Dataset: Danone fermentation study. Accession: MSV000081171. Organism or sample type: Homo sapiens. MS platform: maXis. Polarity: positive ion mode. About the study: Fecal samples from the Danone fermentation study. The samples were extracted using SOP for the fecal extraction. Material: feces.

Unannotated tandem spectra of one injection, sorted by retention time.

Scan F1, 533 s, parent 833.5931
81.0320 [22] / 99.0797 [29] / 101.0972 [24] / 117.0907 [100] / 175.1323 [76] / 186.1250 [43] / 215.1465 [60] / 233.1770 [40] / 244.1656 [62] / 273.1872 [47] / 291.2204 [21] / 302.2118 [41] / 331.2264 [25] / 360.2500 [18] / 447.2953 [29] / 505.3415 [18] / 563.3806 [29] / 737.4946 [19]

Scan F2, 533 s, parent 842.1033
117.0913 [8] / 175.1333 [14] / 233.1740 [9] / 244.1645 [6] / 291.2181 [6] / 337.1025 [6] / 389.2549 [8] / 447.2924 [17] / 505.3366 [14] / 563.3759 [20] / 621.4186 [14] / 679.4675 [11] / 737.5015 [10] / 833.5934 [7] / 839.5807 [10] / 839.6134 [9] / 840.1306 [12] / 842.1024 [100]

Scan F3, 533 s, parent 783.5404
81.0295 [14] / 87.0450 [83] / 99.0820 [7] / 117.0920 [10] / 145.0856 [10] / 203.1277 [13] / 255.1575 [7] / 475.2841 [13] / 589.3625 [12] / 734.0014 [8] / 739.5212 [13] / 762.5134 [27] / 763.0154 [21] / 763.5059 [12] / 780.5845 [12] / 781.0752 [13] / 781.5703 [10] / 783.5405 [100]

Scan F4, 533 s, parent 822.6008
87.0426 [27] / 99.0816 [23] / 101.0978 [16] / 108.0874 [14] / 115.0755 [22] / 117.0906 [67] / 137.1067 [16] / 157.1236 [32] / 166.1289 [16] / 175.1316 [100] / 204.1541 [32] / 233.1753 [54] / 262.1946 [41] / 291.2149 [17] / 407.2987 [16] / 483.3513 [16] / 818.5847 [13] / 820.5661 [21]

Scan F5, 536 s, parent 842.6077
117.0906 [23] / 175.1340 [14] / 186.1230 [8] / 233.1755 [8] / 244.1658 [8] / 273.1872 [10] / 331.2286 [10] / 389.2558 [9] / 447.2904 [15] / 505.3332 [18] / 563.3818 [15] / 621.4218 [15] / 679.4589 [13] / 737.5021 [13] / 795.5471 [8] / 839.6240 [8] / 841.0968 [12] / 842.6075 [100]

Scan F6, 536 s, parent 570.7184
81.0297 [6] / 117.0918 [5] / 140.0692 [4] / 186.1237 [12] / 247.8455 [4] / 282.2776 [6] / 283.2809 [10] / 284.2894 [9] / 310.3114 [5] / 311.3109 [7] / 312.3183 [9] / 389.2509 [6] / 447.2965 [5] / 554.3704 [5] / 563.3839 [8] / 567.5726 [17] / 568.5886 [6] / 570.7170 [100]

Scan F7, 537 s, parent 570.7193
81.0312 [4] / 117.0921 [6] / 157.1043 [4] / 186.1215 [9] / 282.2784 [4] / 283.2820 [4] / 284.2972 [4] / 310.3117 [8] / 311.3161 [8] / 312.3234 [6] / 337.1070 [4] / 438.2906 [5] / 445.2774 [4] / 447.3020 [4] / 467.3171 [5] / 567.5754 [20] / 568.5789 [6] / 570.7212 [100]

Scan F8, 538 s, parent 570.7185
117.0922 [3] / 186.1191 [3] / 244.1680 [4] / 267.1728 [4] / 282.2785 [9] / 283.2823 [11] / 301.3115 [4] / 310.3043 [4] / 311.3165 [12] / 312.3170 [6] / 329.3456 [3] / 331.2179 [3] / 389.2529 [4] / 447.2909 [5] / 505.3385 [3] / 567.5740 [12] / 568.5782 [3] / 570.7192 [100]

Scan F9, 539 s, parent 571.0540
81.0304 [5] / 175.1311 [5] / 186.1243 [7] / 282.2826 [9] / 283.2863 [14] / 284.2859 [8] / 300.3118 [5] / 310.3086 [11] / 311.3161 [18] / 312.3178 [11] / 329.3464 [4] / 331.2209 [6] / 447.2970 [5] / 563.3790 [8] / 567.5682 [15] / 568.5764 [4] / 569.4166 [4] / 571.0529 [100]

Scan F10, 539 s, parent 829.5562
87.0452 [31] / 99.0805 [30] / 115.0740 [42] / 117.0923 [54] / 175.1330 [53] / 186.1239 [34] / 233.1749 [35] / 244.1676 [47] / 273.1877 [45] / 302.2075 [34] / 331.2286 [37] / 447.2910 [35] / 505.3362 [31] / 563.3791 [32] / 621.4187 [40] / 679.4575 [36] / 737.5023 [34] / 829.5605 [100]

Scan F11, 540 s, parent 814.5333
87.0437 [21] / 99.0788 [4] / 145.0847 [3] / 175.1344 [4] / 203.1331 [4] / 233.1771 [3] / 287.1874 [3] / 475.2874 [3] / 587.5580 [3] / 762.5296 [3] / 763.0011 [4] / 763.5120 [3] / 791.5334 [9] / 792.0343 [9] / 792.5509 [3] / 812.0555 [20] / 812.5594 [31] / 814.5397 [100]

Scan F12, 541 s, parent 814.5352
87.0442 [19] / 101.0954 [2] / 145.0850 [5] / 175.1313 [4] / 200.1220 [2] / 203.1245 [2] / 255.1580 [2] / 258.1621 [3] / 762.5013 [3] / 763.5218 [2] / 768.5382 [2] / 791.5272 [5] / 792.0328 [4] / 792.5334 [2] / 811.6025 [4] / 812.0569 [20] / 812.5626 [29] / 814.5362 [100]

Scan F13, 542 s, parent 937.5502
101.0680 [4] / 252.1283 [4] / 337.0963 [4] / 677.2797 [7] / 733.3932 [3] / 751.3433 [4] / 764.5695 [3] / 765.5688 [4] / 807.4133 [8] / 808.0321 [3] / 880.9522 [6] / 881.4911 [3] / 933.6738 [4] / 935.1483 [4] / 935.3036 [4] / 935.5321 [47] / 935.6539 [3] / 937.5477 [100]

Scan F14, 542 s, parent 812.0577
81.0310 [7] / 87.0439 [88] / 99.0832 [6] / 117.0935 [13] / 175.1362 [13] / 200.1253 [11] / 233.1753 [11] / 258.1663 [8] / 261.1758 [14] / 337.1049 [10] / 341.1985 [7] / 359.2075 [11] / 399.2362 [7] / 791.5333 [22] / 792.0308 [30] / 809.5706 [14] / 810.0808 [19] / 812.0593 [100]

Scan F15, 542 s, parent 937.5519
99.0809 [4] / 175.1324 [4] / 251.1163 [3] / 277.0309 [3] / 309.1431 [3] / 350.0306 [3] / 395.0289 [3] / 615.8421 [3] / 621.2176 [4] / 649.2765 [4] / 751.3615 [7] / 779.4112 [3] / 807.4156 [11] / 808.4231 [3] / 881.4946 [13] / 882.4970 [4] / 935.5461 [29] / 937.5528 [100]

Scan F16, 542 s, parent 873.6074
87.0411 [2] / 117.0909 [7] / 175.1310 [3] / 193.1424 [2] / 233.1736 [4] / 244.1669 [5] / 365.1338 [3] / 389.2455 [5] / 563.3695 [3] / 821.2654 [2] / 853.5994 [2] / 862.6290 [3] / 870.5796 [2] / 870.6365 [5] / 871.1301 [14] / 871.5156 [3] / 871.6307 [20] / 873.6044 [100]

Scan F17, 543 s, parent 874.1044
117.0912 [5] / 175.1348 [4] / 233.1767 [3] / 244.1689 [4] / 389.2502 [3] / 429.2816 [2] / 447.2935 [3] / 545.3679 [2] / 621.4161 [2] / 679.4659 [3] / 737.5110 [4] / 795.5375 [3] / 862.6136 [4] / 871.1282 [27] / 871.5646 [2] / 871.6354 [22] / 872.1373 [15] / 874.1042 [100]

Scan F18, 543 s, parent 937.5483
115.0771 [3] / 322.0255 [3] / 337.1012 [5] / 678.2674 [3] / 695.2841 [5] / 696.3027 [3] / 751.3564 [9] / 752.3647 [3] / 779.4167 [6] / 807.4200 [9] / 808.4310 [4] / 881.4933 [7] / 882.4943 [2] / 883.5002 [3] / 933.6734 [3] / 935.5405 [17] / 935.6898 [4] / 937.5509 [100]

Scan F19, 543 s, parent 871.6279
81.0323 [26] / 117.0920 [80] / 175.1341 [100] / 186.1205 [28] / 337.0961 [28] / 365.1373 [43] / 389.2545 [32] / 487.3256 [28] / 505.3394 [42] / 506.3370 [30] / 563.4041 [45] / 621.4190 [48] / 738.5045 [29] / 786.5274 [27] / 795.5605 [36] / 868.6544 [28] / 869.6151 [31] / 870.1185 [26]

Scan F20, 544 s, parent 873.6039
115.0765 [2] / 117.0922 [4] / 175.1333 [3] / 186.1240 [2] / 233.1755 [2] / 273.1897 [3] / 302.2110 [2] / 447.2907 [2] / 505.3328 [2] / 563.3730 [3] / 621.4169 [3] / 679.4525 [3] / 737.5088 [3] / 795.5580 [2] / 870.6239 [2] / 871.1257 [23] / 871.6261 [19] / 873.6061 [100]

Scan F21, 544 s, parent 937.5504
133.1048 [2] / 337.1053 [4] / 670.4650 [2] / 677.2878 [3] / 679.4606 [2] / 751.3467 [3] / 764.5609 [4] / 765.5591 [2] / 779.4252 [3] / 807.4214 [5] / 808.4175 [5] / 864.6315 [3] / 881.4901 [7] / 882.5090 [3] / 935.4113 [3] / 935.5283 [8] / 935.7189 [3] / 937.5515 [100]

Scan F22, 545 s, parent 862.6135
99.0805 [34] / 101.0963 [18] / 115.0754 [26] / 117.0911 [100] / 175.1327 [66] / 186.1246 [52] / 215.1471 [33] / 233.1760 [31] / 244.1662 [35] / 273.1872 [47] / 331.2230 [29] / 389.2558 [22] / 447.2955 [30] / 505.3339 [25] / 563.3748 [22] / 621.4202 [29] / 679.4590 [21] / 737.5030 [24]

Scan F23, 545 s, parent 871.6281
81.0305 [10] / 87.0426 [12] / 117.0905 [14] / 157.1240 [10] / 175.1322 [19] / 389.2475 [11] / 447.2936 [19] / 505.3316 [22] / 563.3803 [17] / 621.4188 [24] / 679.4593 [23] / 680.4640 [10] / 737.4974 [21] / 795.5418 [11] / 868.6448 [16] / 869.1599 [12] / 870.1071 [18] / 871.6276 [100]

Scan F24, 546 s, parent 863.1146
99.0796 [26] / 101.0954 [35] / 115.0764 [21] / 117.0910 [100] / 175.1323 [54] / 186.1244 [49] / 215.1456 [50] / 233.1755 [47] / 244.1673 [54] / 273.1871 [49] / 302.2083 [41] / 331.2284 [23] / 360.2500 [21] / 389.2507 [21] / 447.2957 [27] / 505.3424 [27] / 621.4232 [25] / 795.5463 [27]

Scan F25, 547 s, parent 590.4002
81.0324 [5] / 117.0921 [4] / 119.0881 [2] / 186.1261 [3] / 215.1472 [3] / 247.8284 [2] / 267.1802 [2] / 305.8712 [4] / 310.3167 [4] / 322.7119 [2] / 447.2937 [5] / 487.3220 [2] / 496.3260 [2] / 587.4223 [2] / 587.5487 [39] / 588.5508 [16] / 588.8969 [2] / 590.4014 [100]

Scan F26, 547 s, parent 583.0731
99.0787 [46] / 115.0754 [54] / 117.0910 [92] / 175.1311 [52] / 186.1235 [73] / 215.1433 [40] / 233.1771 [43] / 244.1715 [100] / 247.8320 [62] / 273.1879 [56] / 302.2088 [46] / 305.8712 [35] / 310.3098 [36] / 389.2507 [66] / 409.2742 [43] / 438.7895 [39] / 447.2916 [57] / 505.3440 [85]

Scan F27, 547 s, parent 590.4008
81.0312 [4] / 117.0917 [5] / 186.1310 [4] / 228.8172 [2] / 267.1796 [4] / 309.3287 [3] / 310.3087 [3] / 322.2011 [2] / 331.2060 [2] / 380.2406 [3] / 409.2633 [5] / 447.2841 [2] / 505.3362 [2] / 587.4386 [3] / 587.5475 [36] / 588.3776 [3] / 588.5515 [18] / 590.4021 [100]

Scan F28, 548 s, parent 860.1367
99.0804 [51] / 117.0911 [100] / 175.1325 [94] / 186.1244 [56] / 215.1459 [54] / 233.1763 [55] / 244.1663 [67] / 273.1869 [86] / 302.2083 [55] / 331.2285 [55] / 389.2558 [47] / 447.2936 [54] / 505.3337 [50] / 563.3770 [52] / 621.4198 [51] / 679.4620 [66] / 737.4960 [46] / 858.5831 [53]

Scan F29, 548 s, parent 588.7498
81.0326 [80] / 99.0801 [96] / 115.0753 [87] / 117.0919 [76] / 215.1432 [94] / 233.1753 [54] / 247.8308 [69] / 267.8434 [75] / 287.1929 [57] / 302.2090 [44] / 303.1913 [50] / 305.8737 [60] / 306.1956 [66] / 310.3118 [80] / 313.1957 [75] / 380.2470 [59] / 447.2947 [100] / 505.3345 [75]

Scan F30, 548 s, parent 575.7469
81.0298 [18] / 87.0424 [21] / 99.0804 [49] / 108.0858 [67] / 115.0743 [38] / 117.0901 [100] / 137.1063 [38] / 157.1039 [19] / 157.1266 [35] / 166.1272 [32] / 175.1323 [77] / 195.1488 [32] / 195.8034 [32] / 215.1483 [37] / 233.1748 [23] / 291.2146 [20] / 447.2893 [25] / 505.3446 [25]

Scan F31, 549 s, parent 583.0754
81.0304 [94] / 101.0968 [34] / 117.0904 [97] / 175.1339 [66] / 186.1226 [36] / 215.1492 [46] / 233.1723 [54] / 244.1630 [66] / 247.8275 [54] / 248.1687 [48] / 286.8500 [39] / 389.2620 [36] / 409.2699 [58] / 447.2955 [100] / 496.3311 [33] / 496.8331 [37] / 505.3313 [50] / 563.3749 [72]

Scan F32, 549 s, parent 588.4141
117.0898 [62] / 157.1013 [34] / 175.1357 [41] / 186.1245 [33] / 215.1462 [100] / 233.1794 [35] / 247.8294 [52] / 273.1894 [49] / 302.1987 [44] / 305.8698 [41] / 310.3033 [29] / 371.2355 [34] / 409.2670 [30] / 429.2777 [30] / 447.2894 [41] / 505.3432 [49] / 563.3832 [35] / 574.8995 [29]

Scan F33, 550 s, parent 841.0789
87.0440 [92] / 115.0739 [10] / 117.0897 [21] / 175.1313 [21] / 200.1231 [12] / 203.1248 [18] / 337.1048 [12] / 342.7500 [10] / 820.5530 [42] / 821.0590 [27] / 821.5612 [9] / 823.5403 [9] / 837.5409 [16] / 837.6125 [12] / 838.5342 [9] / 838.5922 [13] / 839.0990 [24] / 841.0837 [100]

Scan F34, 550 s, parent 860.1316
117.0908 [100] / 157.1216 [46] / 175.1336 [47] / 186.1255 [42] / 215.1474 [54] / 233.1755 [49] / 244.1655 [44] / 273.1873 [58] / 302.2092 [62] / 331.2249 [52] / 447.2952 [54] / 505.3354 [53] / 563.3774 [48] / 621.4219 [58] / 679.4643 [51] / 737.5040 [47] / 795.5460 [46] / 858.5817 [83]

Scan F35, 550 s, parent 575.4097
81.0290 [27] / 87.0441 [35] / 99.0760 [33] / 101.1043 [22] / 108.0855 [98] / 115.0772 [49] / 117.0908 [71] / 137.1084 [50] / 175.1323 [100] / 186.1260 [32] / 215.1526 [57] / 224.1722 [30] / 233.1738 [55] / 337.1033 [25] / 447.2867 [24] / 505.3329 [32] / 573.3594 [29] / 575.4014 [52]

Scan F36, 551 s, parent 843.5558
81.0306 [3] / 87.0438 [12] / 99.0800 [2] / 200.1212 [2] / 203.1286 [3] / 229.1429 [3] / 233.1743 [2] / 287.1878 [2] / 287.6962 [2] / 475.2786 [2] / 765.4939 [2] / 820.5529 [6] / 821.0532 [5] / 821.5576 [3] / 841.0814 [38] / 841.4538 [3] / 841.5806 [39] / 843.5586 [100]

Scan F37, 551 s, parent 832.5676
81.0304 [32] / 87.0431 [100] / 88.0462 [10] / 99.0824 [18] / 101.0934 [10] / 117.0907 [15] / 145.0884 [13] / 175.1311 [16] / 200.1214 [19] / 203.1252 [24] / 229.1419 [32] / 233.1751 [19] / 258.1696 [14] / 287.1814 [10] / 316.2085 [12] / 663.4934 [16] / 828.6167 [11] / 829.6285 [12]

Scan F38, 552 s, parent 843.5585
87.0442 [17] / 99.0804 [2] / 157.1234 [4] / 200.1188 [2] / 203.1288 [3] / 229.1408 [3] / 233.1777 [4] / 287.1781 [2] / 337.1041 [4] / 820.5528 [8] / 821.0562 [5] / 839.6082 [3] / 840.6028 [3] / 841.0788 [28] / 841.2423 [3] / 841.5800 [34] / 841.9048 [5] / 843.5560 [100]

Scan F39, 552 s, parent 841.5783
87.0440 [62] / 99.0795 [12] / 145.0903 [12] / 200.1179 [10] / 203.1268 [12] / 261.1642 [14] / 341.1870 [10] / 351.2296 [9] / 417.2336 [10] / 820.5577 [35] / 821.0560 [17] / 821.5565 [25] / 823.5511 [15] / 838.5918 [29] / 839.1133 [18] / 839.5468 [14] / 839.6022 [21] / 841.5797 [100]

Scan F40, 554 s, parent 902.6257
99.0785 [4] / 117.0910 [4] / 291.2272 [3] / 365.1373 [3] / 389.6771 [3] / 447.2972 [4] / 487.3131 [3] / 563.3780 [3] / 587.5508 [3] / 737.5091 [4] / 898.6857 [4] / 899.1296 [3] / 899.6244 [6] / 899.6824 [9] / 900.0731 [3] / 900.1460 [15] / 900.6484 [16] / 902.6241 [100]

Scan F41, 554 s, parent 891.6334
115.0752 [33] / 117.0904 [100] / 175.1315 [62] / 186.1254 [17] / 215.1444 [27] / 233.1726 [34] / 244.1675 [16] / 264.1798 [15] / 273.1838 [14] / 302.2101 [24] / 389.2515 [27] / 563.3699 [25] / 621.4152 [16] / 674.4995 [14] / 679.4636 [15] / 841.5633 [15] / 888.5858 [15] / 889.6675 [30]

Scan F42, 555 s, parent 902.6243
87.0420 [4] / 101.0952 [3] / 117.0914 [5] / 175.1344 [4] / 505.3307 [3] / 621.4143 [3] / 737.4935 [3] / 795.5423 [3] / 853.5960 [2] / 892.1370 [3] / 898.6292 [3] / 898.6715 [5] / 899.2744 [3] / 899.5818 [3] / 899.6782 [6] / 900.1461 [17] / 900.6500 [19] / 902.6246 [100]

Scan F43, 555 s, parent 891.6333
101.0959 [25] / 115.0743 [27] / 117.0914 [100] / 157.1244 [19] / 175.1330 [54] / 186.1243 [18] / 215.1453 [21] / 233.1755 [40] / 235.1600 [20] / 244.1668 [56] / 273.1891 [23] / 302.2174 [20] / 389.2516 [17] / 505.3395 [24] / 563.3748 [24] / 737.5081 [32] / 887.5920 [18] / 889.6501 [52]

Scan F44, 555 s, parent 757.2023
81.0318 [43] / 87.0442 [45] / 99.0819 [83] / 117.0902 [100] / 157.1205 [66] / 175.1350 [93] / 215.1445 [67] / 233.1759 [65] / 325.2177 [61] / 389.2547 [51] / 409.2686 [54] / 438.2903 [46] / 447.2924 [37] / 467.3155 [42] / 525.3550 [45] / 621.4092 [38] / 679.4676 [47] / 737.4940 [44]

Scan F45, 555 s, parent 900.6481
175.1330 [16] / 273.1845 [11] / 291.2216 [11] / 447.2815 [12] / 505.3582 [11] / 563.3787 [13] / 621.4175 [9] / 622.4266 [10] / 633.5097 [9] / 679.4662 [11] / 680.4631 [14] / 737.5068 [17] / 892.1307 [13] / 892.6221 [12] / 897.6596 [36] / 898.1646 [13] / 898.6732 [26] / 900.6539 [100]

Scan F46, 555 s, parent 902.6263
87.0418 [1] / 117.0910 [3] / 215.1473 [2] / 233.1786 [3] / 244.1687 [2] / 273.1848 [2] / 291.2190 [2] / 505.3403 [2] / 563.3820 [2] / 621.4111 [2] / 679.4573 [2] / 853.5746 [1] / 898.6907 [2] / 899.6260 [4] / 899.6596 [4] / 900.1418 [17] / 900.6485 [21] / 902.6242 [100]

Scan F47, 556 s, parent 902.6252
99.0808 [1] / 115.0739 [1] / 117.0909 [5] / 233.1735 [1] / 447.2949 [4] / 505.3403 [2] / 563.3719 [2] / 621.4092 [2] / 679.4689 [2] / 680.4616 [2] / 737.5001 [3] / 738.4999 [2] / 795.5440 [2] / 853.5876 [2] / 899.6414 [3] / 900.1452 [18] / 900.6496 [20] / 902.6246 [100]

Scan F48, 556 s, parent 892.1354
99.0805 [35] / 101.0945 [26] / 115.0763 [28] / 117.0911 [100] / 175.1322 [70] / 186.1252 [33] / 215.1458 [45] / 233.1754 [51] / 244.1680 [42] / 273.1864 [53] / 302.2067 [41] / 505.3361 [40] / 563.3783 [36] / 621.4218 [41] / 679.4555 [30] / 737.5080 [34] / 795.5415 [25] / 889.6689 [26]

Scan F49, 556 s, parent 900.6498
115.0754 [18] / 117.0904 [26] / 175.1321 [18] / 233.1751 [11] / 389.2530 [9] / 447.2884 [12] / 505.3345 [21] / 563.3769 [20] / 619.4052 [9] / 621.4185 [25] / 679.4665 [23] / 737.4996 [23] / 738.5107 [12] / 795.5482 [15] / 853.5889 [14] / 898.6579 [12] / 899.1412 [16] / 900.6502 [100]

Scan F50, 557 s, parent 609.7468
87.0440 [4] / 99.0805 [3] / 117.0910 [7] / 175.1347 [6] / 186.1225 [3] / 215.1431 [5] / 233.1773 [3] / 244.1688 [3] / 273.1849 [5] / 389.2485 [4] / 447.2931 [3] / 496.3352 [3] / 505.3390 [3] / 563.3726 [3] / 564.3918 [3] / 607.3937 [3] / 607.7700 [3] / 609.7469 [100]

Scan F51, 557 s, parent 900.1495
87.0428 [7] / 117.0903 [6] / 175.1323 [13] / 273.1852 [6] / 389.2532 [6] / 447.2921 [8] / 505.3351 [9] / 563.3797 [14] / 621.4208 [9] / 679.4575 [9] / 737.5057 [12] / 795.5496 [8] / 853.5846 [6] / 891.6330 [6] / 897.6642 [8] / 898.1744 [17] / 898.6478 [7] / 900.1492 [100]

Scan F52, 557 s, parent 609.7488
77.0585 [3] / 81.0313 [4] / 99.0779 [5] / 117.0909 [7] / 157.1050 [4] / 175.1325 [7] / 248.1657 [4] / 248.8325 [3] / 267.1799 [4] / 273.1903 [3] / 387.2370 [3] / 389.2516 [5] / 409.2647 [3] / 438.2859 [3] / 447.2900 [4] / 505.3276 [3] / 563.3859 [3] / 609.7492 [100]

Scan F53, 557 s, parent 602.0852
99.0820 [61] / 117.0907 [52] / 157.1026 [41] / 175.1330 [39] / 186.1257 [54] / 215.1467 [53] / 228.8170 [35] / 233.1722 [43] / 244.1636 [55] / 247.8300 [35] / 302.2078 [48] / 319.1884 [100] / 351.2299 [37] / 380.2489 [48] / 409.2717 [39] / 447.2872 [40] / 505.3396 [34] / 563.3788 [31]

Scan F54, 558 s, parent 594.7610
81.0314 [31] / 99.0789 [39] / 101.0981 [18] / 108.0867 [60] / 117.0909 [100] / 137.1077 [24] / 157.1219 [18] / 175.1335 [78] / 186.1257 [35] / 215.1470 [37] / 233.1765 [33] / 273.1869 [22] / 291.2162 [19] / 310.3122 [46] / 389.2497 [23] / 447.2951 [19] / 505.3473 [15] / 563.3720 [16]

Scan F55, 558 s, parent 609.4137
81.0299 [2] / 99.0785 [4] / 115.0758 [3] / 117.0905 [4] / 175.1310 [3] / 186.1227 [4] / 215.1559 [3] / 233.1725 [4] / 247.8300 [7] / 267.1793 [4] / 302.2040 [3] / 302.7119 [2] / 305.8700 [3] / 389.2490 [3] / 505.3364 [3] / 563.3785 [3] / 607.4597 [2] / 609.4138 [100]

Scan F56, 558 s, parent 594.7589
81.0305 [34] / 87.0442 [36] / 99.0793 [33] / 101.0947 [21] / 108.0874 [46] / 115.0744 [31] / 117.0904 [100] / 137.1058 [49] / 157.1265 [21] / 175.1324 [35] / 186.1225 [18] / 195.1476 [26] / 206.1423 [27] / 215.1513 [30] / 233.1765 [27] / 310.3138 [79] / 371.2482 [19] / 447.2852 [26]

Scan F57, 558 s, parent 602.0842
99.0787 [47] / 117.0925 [51] / 215.1442 [56] / 233.1740 [63] / 244.1653 [57] / 247.8282 [72] / 267.1830 [54] / 273.1863 [81] / 319.1930 [50] / 380.2504 [74] / 389.2524 [100] / 409.2701 [60] / 438.2847 [71] / 447.2913 [87] / 505.3322 [72] / 563.3766 [51] / 599.4207 [64] / 600.0746 [55]

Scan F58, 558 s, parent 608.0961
81.0310 [69] / 99.0790 [83] / 115.0745 [43] / 117.0891 [56] / 186.1265 [91] / 215.1450 [100] / 228.8116 [67] / 244.1634 [52] / 247.8304 [51] / 267.1810 [83] / 273.1895 [70] / 329.1963 [50] / 390.2588 [55] / 438.2823 [53] / 447.2965 [91] / 505.3302 [62] / 605.3975 [49] / 608.0940 [55]

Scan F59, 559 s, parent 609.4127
81.0312 [3] / 99.0798 [5] / 117.0915 [6] / 175.1347 [3] / 186.1249 [6] / 215.1407 [3] / 244.1686 [4] / 247.8294 [5] / 267.1789 [4] / 273.1886 [3] / 305.8691 [4] / 344.9006 [2] / 380.2523 [2] / 389.2507 [3] / 438.2879 [3] / 505.3372 [2] / 563.3770 [3] / 609.4142 [100]

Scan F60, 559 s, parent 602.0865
81.0306 [49] / 115.0735 [49] / 117.0922 [100] / 186.1229 [96] / 215.1448 [79] / 244.1682 [56] / 247.8283 [87] / 248.1613 [49] / 267.1770 [42] / 273.1857 [60] / 389.2530 [89] / 409.2662 [60] / 443.3501 [43] / 447.2968 [93] / 505.3330 [84] / 564.3823 [47] / 599.4177 [48] / 599.7352 [45]

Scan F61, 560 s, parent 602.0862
81.0315 [63] / 117.0925 [88] / 175.1313 [87] / 186.1227 [83] / 247.8257 [84] / 248.1667 [56] / 267.1781 [81] / 273.1888 [100] / 302.2112 [53] / 371.2418 [48] / 380.2456 [65] / 389.2509 [77] / 409.2695 [62] / 438.2869 [68] / 447.2924 [73] / 505.3325 [78] / 563.3762 [76] / 599.4384 [46]

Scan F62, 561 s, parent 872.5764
87.0434 [18] / 99.0817 [4] / 117.0902 [3] / 145.0845 [2] / 200.1241 [2] / 207.1257 [3] / 233.1745 [3] / 258.1628 [4] / 475.2892 [2] / 533.3259 [2] / 849.5742 [9] / 850.0790 [8] / 850.5734 [3] / 869.6624 [2] / 870.0264 [2] / 870.1011 [32] / 870.5997 [35] / 872.5774 [100]

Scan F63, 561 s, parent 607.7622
81.0319 [51] / 99.0797 [45] / 117.0910 [90] / 175.1337 [71] / 186.1211 [71] / 215.1434 [34] / 247.8328 [88] / 267.1800 [60] / 302.2137 [38] / 305.8704 [43] / 325.2151 [38] / 380.2481 [31] / 389.2533 [37] / 447.2950 [100] / 496.3336 [56] / 505.3329 [98] / 563.3737 [52] / 605.4138 [27]

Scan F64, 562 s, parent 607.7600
81.0306 [72] / 87.0457 [59] / 117.0887 [100] / 157.1214 [71] / 186.1229 [80] / 233.1751 [42] / 244.1648 [60] / 247.8309 [52] / 267.1752 [84] / 313.2048 [49] / 331.2104 [75] / 409.2659 [49] / 438.2931 [43] / 447.2892 [98] / 467.2969 [43] / 505.3356 [92] / 563.3783 [57] / 604.4078 [51]

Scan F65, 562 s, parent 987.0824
121.1052 [2] / 177.1420 [2] / 337.1107 [2] / 338.2122 [2] / 872.5536 [2] / 901.6091 [7] / 902.1009 [2] / 902.5144 [2] / 902.6238 [100] / 903.1270 [93] / 903.6283 [55] / 904.1333 [24] / 904.6288 [6] / 939.6619 [2] / 966.7124 [2] / 971.1506 [2] / 982.6419 [3] / 983.6884 [2]

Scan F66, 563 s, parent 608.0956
117.0910 [64] / 157.1197 [55] / 175.1324 [45] / 186.1264 [54] / 215.1490 [67] / 233.1774 [54] / 235.1647 [32] / 244.1647 [41] / 247.8282 [45] / 267.1803 [40] / 313.2017 [37] / 331.2125 [34] / 389.2509 [48] / 447.2908 [53] / 503.3220 [33] / 505.3351 [100] / 563.3813 [72] / 605.3856 [41]

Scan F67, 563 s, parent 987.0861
273.1967 [2] / 334.8751 [2] / 365.1380 [2] / 901.6243 [5] / 902.3884 [3] / 902.6256 [100] / 903.0431 [5] / 903.1299 [98] / 903.3181 [3] / 903.5264 [4] / 903.6271 [64] / 904.1273 [24] / 904.6296 [8] / 905.1663 [2] / 907.9297 [2] / 910.1520 [2] / 983.1689 [2] / 983.6872 [2]

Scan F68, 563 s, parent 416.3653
80.9465 [1] / 83.0867 [1] / 124.0864 [1] / 149.1021 [1] / 150.0657 [7] / 151.0759 [29] / 152.0830 [6] / 163.0767 [4] / 177.0944 [3] / 191.1056 [6] / 192.1103 [2] / 205.1213 [2] / 215.1903 [2] / 219.1410 [2] / 234.1603 [1] / 289.3056 [2] / 341.0077 [1] / 416.3665 [100]

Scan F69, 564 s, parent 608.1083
81.0307 [89] / 87.0436 [35] / 117.0904 [65] / 175.1334 [45] / 186.1293 [51] / 215.1557 [46] / 244.1645 [37] / 305.8745 [78] / 325.2213 [36] / 344.8992 [41] / 351.2260 [36] / 383.2675 [35] / 389.2462 [100] / 429.2820 [46] / 447.2886 [41] / 505.3338 [46] / 563.3793 [39] / 605.4653 [43]

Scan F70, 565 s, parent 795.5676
81.0305 [9] / 99.0826 [11] / 101.0946 [9] / 115.0771 [8] / 157.1216 [15] / 175.1350 [8] / 206.1425 [9] / 227.2061 [16] / 233.1772 [8] / 264.1867 [9] / 740.5167 [8] / 747.4751 [7] / 748.4850 [8] / 791.5349 [46] / 792.0370 [100] / 792.5410 [39] / 793.0392 [18] / 793.5018 [54]

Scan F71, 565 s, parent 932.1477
87.0441 [4] / 101.0690 [4] / 101.0943 [4] / 118.0954 [4] / 166.1278 [3] / 215.1485 [5] / 329.1841 [3] / 563.3812 [3] / 679.4746 [3] / 737.4843 [4] / 880.6110 [3] / 928.6666 [4] / 928.7302 [3] / 929.1596 [9] / 929.6566 [18] / 930.1694 [14] / 930.6457 [23] / 932.1465 [100]

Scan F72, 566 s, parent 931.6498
87.0453 [4] / 101.0688 [3] / 117.0923 [5] / 175.1287 [4] / 233.1768 [5] / 447.3007 [3] / 505.3306 [4] / 619.3962 [3] / 621.4188 [4] / 679.4660 [5] / 735.4836 [2] / 927.7004 [5] / 928.1612 [5] / 928.6615 [4] / 929.1656 [17] / 929.6658 [19] / 930.0656 [2] / 931.6434 [100]

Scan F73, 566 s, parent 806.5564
81.0320 [6] / 87.0438 [5] / 99.0801 [9] / 117.0902 [6] / 175.1335 [11] / 180.1423 [5] / 197.1157 [5] / 200.1209 [6] / 273.1790 [6] / 365.1363 [5] / 583.4054 [5] / 643.4861 [6] / 727.4975 [5] / 802.6119 [12] / 803.6122 [10] / 804.0706 [22] / 804.5982 [15] / 806.5637 [100]

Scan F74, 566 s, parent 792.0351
87.0454 [10] / 99.0799 [11] / 117.0919 [9] / 157.1209 [28] / 175.1326 [7] / 215.1664 [9] / 233.1845 [8] / 273.1951 [7] / 290.7267 [6] / 313.2044 [8] / 371.2386 [7] / 487.3186 [5] / 768.5368 [18] / 788.5501 [9] / 789.0552 [27] / 789.5481 [37] / 790.0629 [14] / 792.0380 [100]
